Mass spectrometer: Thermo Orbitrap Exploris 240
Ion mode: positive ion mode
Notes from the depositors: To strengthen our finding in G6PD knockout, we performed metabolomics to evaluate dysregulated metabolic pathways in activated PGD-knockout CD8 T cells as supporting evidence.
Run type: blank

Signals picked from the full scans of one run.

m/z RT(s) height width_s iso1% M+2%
329.139 216 3.0e5 8 11 41
311.129 216 2.7e5 8 13 43
158.117 216 2.6e5 14 - -
331.155 216 2.5e5 9 12 47
333.171 216 2.3e5 8 14 42
299.137 216 2.2e5 16 13 35
402.228 216 2.1e5 10 - -
179.041 216 2.0e5 9 - -
292.144 216 1.9e5 11 9 39
235.097 216 1.7e5 14 - -
384.218 216 1.6e5 10 18 37
259.097 216 1.6e5 15 8 43
246.102 218 2.3e5 9 7 34
121.966 219 1.2e6 8 - -
179.035 222 3.2e6 24 3 46
162.009 222 8.3e5 17 3 47
121.966 224 1.6e6 17 2 53
128.953 224 9.1e5 10 - -
144.982 225 1.2e7 13 4 45
121.966 225 1.8e6 4 1 46
186.009 225 1.5e6 10 4 45
233.915 225 5.5e5 10 - -
235.913 225 4.8e5 9 4 18
157.084 225 3.6e5 7 - -
139.123 230 9.8e6 6 8 -
157.133 230 5.7e6 8 8 -
260.082 230 3.7e6 6 9 45
242.071 230 1.5e6 6 7 42
375.181 230 1.3e6 5 15 43
218.071 230 1.3e6 6 5 41
183.149 230 9.1e5 6 6 -
177.045 230 7.0e5 5 - -
216.056 230 6.9e5 5 - -
283.098 230 5.0e5 5 9 41
313.145 230 4.8e5 5 11 -
223.192 230 3.6e5 6 - -
214.040 230 3.4e5 5 - -
331.155 230 3.3e5 5 - -
301.108 230 3.1e5 5 9 40
246.102 230 2.8e5 6 - -
212.212 230 2.7e5 6 - -
218.054 230 2.6e5 5 18 -
277.108 230 2.5e5 21 8 36
285.113 230 2.4e5 5 - -
251.223 230 2.4e5 6 - -
125.107 230 2.4e5 6 - -
262.097 230 2.2e5 20 8 40
158.117 230 1.9e5 6 - -
179.041 230 1.9e5 7 - -
167.154 231 2.9e6 6 7 -
122.096 231 2.8e6 14 7 -
184.181 231 1.9e6 8 6 -
185.165 231 1.8e6 6 7 -
141.139 231 1.7e6 8 5 -
210.197 231 1.1e6 6 7 -
339.160 231 1.1e6 6 13 42
159.149 231 1.0e6 6 - -
357.171 231 1.0e6 6 15 42
150.128 231 8.5e5 17 5 -
164.143 231 7.7e5 18 6 -
287.129 231 7.6e5 8 8 39
182.165 231 7.2e5 6 - -
178.159 231 6.3e5 15 - -
136.112 231 4.9e5 17 - -
329.140 231 4.2e5 5 - -
123.092 231 3.2e5 6 - -
311.129 231 2.9e5 5 - -
333.171 231 2.3e5 5 - -
402.228 231 1.9e5 5 21 49
143.154 231 1.9e5 6 - -
331.138 231 1.7e5 5 - -
237.196 232 4.9e5 5 - -
171.138 232 2.2e5 3 - -
400.214 232 1.9e5 6 19 -
380.228 232 1.5e5 5 - -
200.237 233 1.2e8 4 14 1
271.319 233 4.1e6 5 8 -
272.113 233 1.2e6 4 14 -
300.217 233 8.4e5 3 - -
327.337 233 4.6e5 5 - -
344.207 233 3.7e5 6 - -
321.131 233 3.2e5 4 - -
171.113 233 2.8e5 5 - -
251.032 233 2.7e5 5 - -
165.076 233 2.7e5 4 - -
140.107 233 2.6e5 7 - -
198.149 233 2.6e5 4 - -
298.347 233 2.5e5 4 - -
338.163 233 2.1e5 5 - -
170.118 233 1.7e5 4 - -
351.158 233 1.6e5 4 - -
172.133 233 1.5e5 5 - -
138.091 234 2.8e6 5 9 -
315.144 234 8.2e5 5 15 -
272.186 234 4.6e5 9 - -
186.222 234 4.5e5 5 - -
337.126 234 4.2e5 5 14 -
297.133 234 2.9e5 5 22 -
284.331 234 2.6e5 5 19 -
227.658 234 2.4e5 5 - -
163.133 234 2.2e5 9 - -
135.102 234 2.2e5 5 - -
312.363 234 1.7e5 5 - -
152.128 234 1.7e5 7 - -
391.284 234 1.5e5 7 32 -
158.154 236 1.9e5 42 - -
178.123 236 1.8e5 12 - -
242.284 237 7.6e5 10 14 -
195.122 239 4.5e6 32 9 -
128.953 239 1.0e6 11 - -
234.918 239 3.4e5 45 - -
217.105 239 2.3e5 18 - -
239.148 241 3.1e6 33 11 -
157.084 241 5.9e5 26 - -
283.175 243 1.2e6 22 12 1
151.096 243 5.1e5 35 - -
327.201 247 2.9e5 17 11 -
139.123 249 8.3e5 6 - -
133.086 249 2.9e5 22 - -
144.982 258 2.5e6 16 - -
344.227 260 4.2e5 12 14 -
240.180 261 7.2e5 16 8 -
132.102 261 5.2e5 29 - -
284.206 261 4.8e5 12 11 -
328.232 261 1.7e5 14 15 -
202.179 263 1.0e7 12 12 -
128.953 263 1.0e6 21 1 -
300.201 263 6.7e5 12 12 -
168.946 263 3.1e5 50 - -
144.927 263 3.0e5 33 - -
256.175 263 2.8e5 10 9 -
300.169 263 1.8e5 14 11 39
181.033 265 5.2e5 35 - -
122.096 265 5.1e5 16 - -
144.982 272 2.0e6 10 - -
188.128 272 5.6e5 16 - -
171.149 274 2.2e6 8 - -
122.096 274 4.8e5 8 - -
139.123 276 2.6e6 10 - -
171.149 285 4.1e6 11 9 -
157.133 285 2.5e6 62 8 -
184.181 285 6.4e5 120 - -
122.096 285 6.4e5 21 - -
141.138 285 4.6e5 31 - -
185.165 285 4.5e5 70 - -
159.149 285 3.6e5 79 - -
234.918 285 2.8e5 11 - -
183.149 285 2.1e5 19 6 -
210.196 285 2.0e5 33 - -
182.165 285 2.0e5 42 - -
128.954 289 8.4e5 13 - -
234.918 295 2.4e5 19 - -
144.928 297 2.7e5 12 - -
132.102 303 4.4e5 19 - -
139.123 305 4.0e6 19 8 -
167.154 305 6.0e5 97 - -
141.139 305 5.9e5 33 - -
144.928 305 2.7e5 8 - -
183.149 305 2.4e5 21 - -
128.953 312 8.5e5 52 - -
144.982 314 1.8e6 10 - -
181.033 314 4.9e5 29 - -
132.102 318 4.0e5 56 - -
181.033 320 5.1e5 25 - -
157.084 324 4.7e5 68 - -
122.096 326 8.6e5 18 - -
128.954 332 8.2e5 10 - -
202.078 336 4.8e5 68 - -
122.096 345 9.0e5 8 - -
139.123 349 2.6e6 35 - -
157.133 349 1.6e6 58 - -
146.980 361 7.8e5 21 - -
181.033 361 5.4e5 21 - -
164.143 361 3.2e5 76 - -
233.915 361 2.3e5 29 - -
122.096 363 1.0e6 17 - -
122.096 367 9.9e5 12 - -
164.143 367 3.1e5 8 - -
144.982 369 1.6e6 8 - -
181.033 369 5.5e5 8 - -
130.159 372 3.2e5 10 - -
146.980 374 7.3e5 33 - -
132.102 376 3.5e5 78 - -
122.096 378 1.0e6 8 - -
146.980 378 7.3e5 8 - -
130.159 386 1.0e6 12 - -
164.143 386 3.3e5 23 - -
122.096 390 1.1e6 35 - -
181.033 390 5.8e5 23 - -
139.123 394 3.5e6 13 8 -
157.133 394 1.7e6 13 - -
167.154 394 5.6e5 17 - -
133.086 394 3.7e5 72 - -
163.968 394 2.6e5 103 - -
260.082 394 2.3e5 21 5 34
130.159 396 1.6e6 15 7 -
179.035 398 1.4e6 62 - -
164.143 398 3.1e5 17 - -
122.096 399 1.1e6 12 8 -
181.033 401 6.0e5 10 - -
130.159 405 1.6e6 14 - -
122.096 407 1.1e6 21 - -
157.083 407 3.9e5 22 - -
217.105 407 3.7e5 17 - -
128.953 413 7.4e5 8 - -
312.362 413 5.2e5 5 - -
284.331 413 4.2e5 7 - -
283.175 414 3.6e6 12 13 1
327.201 414 5.6e5 20 11 2
202.180 414 2.0e5 10 9 -
239.149 416 1.0e7 12 11 1
195.122 416 8.8e6 12 9 1
300.202 416 4.3e6 7 14 2
344.228 416 3.1e6 7 15 2
256.175 416 1.5e6 7 8 -
240.180 416 1.3e6 10 8 -
217.105 416 1.3e6 12 6 -
388.254 416 1.3e6 7 17 -
297.202 416 1.2e6 10 10 -
261.131 416 1.1e6 10 8 -
284.207 416 9.9e5 10 10 -
128.953 416 9.0e5 12 - -
253.176 416 7.5e5 8 7 -
151.096 416 6.5e5 16 4 -
305.157 416 6.0e5 10 10 -
133.086 416 5.5e5 14 3 -
202.078 416 5.4e5 64 - -
432.280 416 5.1e5 7 20 -
328.233 416 3.7e5 10 12 -
392.246 416 3.0e5 16 17 -
341.228 416 2.9e5 10 12 -
121.966 416 2.5e5 16 - -
476.306 416 2.5e5 7 20 -
144.928 416 2.4e5 31 - -
144.982 418 1.5e6 31 - -
234.918 418 2.7e5 33 - -
168.946 418 2.6e5 136 - -
300.170 419 1.6e5 12 9 31
140.002 423 3.0e5 14 - -
128.953 425 7.3e5 6 1 -
158.154 427 2.0e5 8 - -
144.982 429 1.3e6 8 - -
146.980 429 6.0e5 58 - -
199.001 429 6.0e5 34 3 36
157.975 429 1.8e5 28 - -
128.953 431 7.1e5 15 1 -
204.995 431 2.2e5 34 - -
162.009 433 3.0e5 23 - -
186.185 435 5.1e5 8 7 -
233.915 436 2.7e5 56 - -
179.035 446 1.0e6 29 - -
181.033 448 4.7e5 8 - -
134.117 450 2.0e5 76 - -
239.149 452 2.1e6 29 11 -
128.953 454 7.6e5 22 - -
128.953 464 8.0e5 14 - -
144.928 464 2.3e5 41 - -
157.084 466 5.5e5 47 4 -
234.918 466 2.3e5 31 - -
132.102 468 3.2e5 35 - -
139.123 470 4.9e5 27 - -
199.001 475 3.4e5 12 - -
144.982 481 1.3e6 35 - -
202.078 481 4.8e5 10 - -
139.123 483 8.6e5 12 - -
157.133 483 6.2e5 10 - -
168.946 483 2.6e5 43 - -
128.953 485 9.0e5 8 1 -
122.096 485 2.6e5 62 - -
144.928 485 2.5e5 21 - -
234.918 487 2.8e5 60 1 -
157.133 493 3.9e5 25 - -
162.009 493 3.4e5 138 3 -
195.123 499 2.6e6 17 - -
239.149 501 2.4e6 89 11 -
132.102 501 3.5e5 29 - -
202.078 503 5.1e5 23 - -
157.084 503 4.3e5 25 - -
151.096 503 2.9e5 25 - -
139.123 505 4.9e5 8 - -
122.096 505 3.1e5 19 - -
134.117 505 2.0e5 37 - -
217.105 510 2.9e5 21 - -
202.078 514 5.1e5 17 - -
139.123 516 5.6e5 16 - -
179.035 522 4.5e5 23 - -
122.096 522 3.1e5 25 - -
139.123 530 1.2e6 10 7 -
240.180 530 6.1e5 133 7 -
284.207 530 3.7e5 95 9 -
179.035 532 4.9e5 10 - -
300.170 534 1.7e5 133 - -
202.078 541 5.1e5 27 - -
179.035 545 5.3e5 14 - -
128.953 553 5.7e5 41 - -
179.035 555 5.5e5 17 - -
199.001 559 3.7e5 37 - -
144.982 561 7.7e5 52 - -
134.117 561 2.5e5 39 - -
158.154 563 8.2e5 12 7 -
140.002 563 2.8e5 31 - -
139.123 565 5.7e5 21 - -
202.078 572 4.9e5 44 - -
140.002 576 4.4e5 8 - -
139.123 578 1.1e6 15 - -
134.117 580 1.1e6 19 5 -
144.982 582 8.9e5 19 - -
179.035 582 6.0e5 31 - -
199.001 588 7.3e5 64 3 37
163.968 588 2.5e5 60 - -
140.002 590 6.2e5 23 - -
128.953 590 5.7e5 17 - -
157.975 590 2.3e5 60 - -
204.995 590 2.3e5 64 - -
146.980 597 6.1e5 58 - -
162.009 597 2.1e5 60 - -
195.123 599 2.5e6 77 - -
239.149 599 2.1e6 64 - -
128.953 599 6.0e5 8 - -
144.982 601 1.3e6 29 - -
186.009 601 1.7e5 46 3 32
140.002 611 6.1e5 6 - -
217.105 615 5.7e5 112 4 -
140.002 621 7.5e5 15 2 -
124.024 621 2.2e5 56 7 8
229.096 621 1.9e5 128 - -
157.017 621 1.8e5 54 3 -
200.023 621 1.5e5 27 - -
165.051 622 3.2e5 60 - -
181.029 622 1.6e5 62 3 -
144.982 630 1.3e6 23 - -
146.980 630 6.1e5 37 - -
144.928 630 2.2e5 178 - -
128.953 632 7.8e5 29 - -
132.102 632 4.9e5 66 - -
139.123 634 1.7e6 10 7 -
157.133 634 1.5e6 10 7 -
184.181 634 4.7e5 135 - -
234.170 634 4.6e5 8 - -
134.118 634 3.4e5 12 - -
185.165 634 2.7e5 23 5 -
159.149 634 2.4e5 27 5 -
167.154 634 2.3e5 12 - -
141.138 634 2.2e5 16 3 -
202.078 638 5.0e5 16 - -
122.096 638 3.1e5 12 - -
144.982 640 9.9e5 6 - -
151.096 640 4.2e5 130 - -
157.084 642 9.8e5 23 - -
195.123 644 3.1e6 23 9 -
128.953 644 5.9e5 19 - -
139.123 644 4.2e5 14 - -
173.078 646 1.9e5 14 - -
195.122 655 3.2e6 10 - -
157.084 655 1.1e6 10 - -
202.078 655 5.1e5 17 - -
151.096 657 4.3e5 19 - -
217.105 659 4.6e5 19 - -
202.078 663 5.0e5 19 - -
157.083 671 1.3e6 35 - -
146.980 679 4.3e5 23 - -
202.078 684 5.0e5 15 - -
162.009 684 2.4e5 59 - -
128.953 698 5.9e5 8 - -
217.105 698 5.3e5 38 - -
202.078 698 5.0e5 8 - -
146.980 698 4.3e5 8 - -
144.982 702 9.8e5 8 - -
128.953 703 5.8e5 7 - -
202.078 703 4.9e5 7 - -
151.096 705 5.8e5 46 - -
146.980 705 4.6e5 7 - -
157.083 707 1.4e6 23 - -
144.982 709 1.0e6 9 - -
133.086 709 2.1e5 63 - -
202.078 711 5.0e5 7 - -
151.096 716 6.7e5 11 - -
132.102 716 6.2e5 12 - -
146.980 716 5.0e5 11 - -
139.123 716 2.8e5 57 - -
157.084 718 1.5e6 25 - -
144.982 720 1.1e6 10 - -
132.102 722 6.8e5 25 - -
144.982 727 1.2e6 28 - -
146.980 727 5.4e5 28 - -
233.915 727 2.5e5 188 - -
235.913 727 2.1e5 172 3 -
139.123 733 5.0e5 21 - -
202.078 735 4.9e5 11 - -
157.084 750 1.5e6 13 - -
128.953 750 6.1e5 45 - -
157.133 752 7.4e5 49 6 -
132.102 752 6.5e5 47 - -
167.154 752 1.8e5 34 5 -
229.096 756 2.3e5 157 - -
186.009 756 1.6e5 125 - -
146.980 758 5.2e5 17 - -
157.083 760 1.7e6 54 5 -
151.096 760 7.2e5 44 - -
128.953 760 7.0e5 26 - -
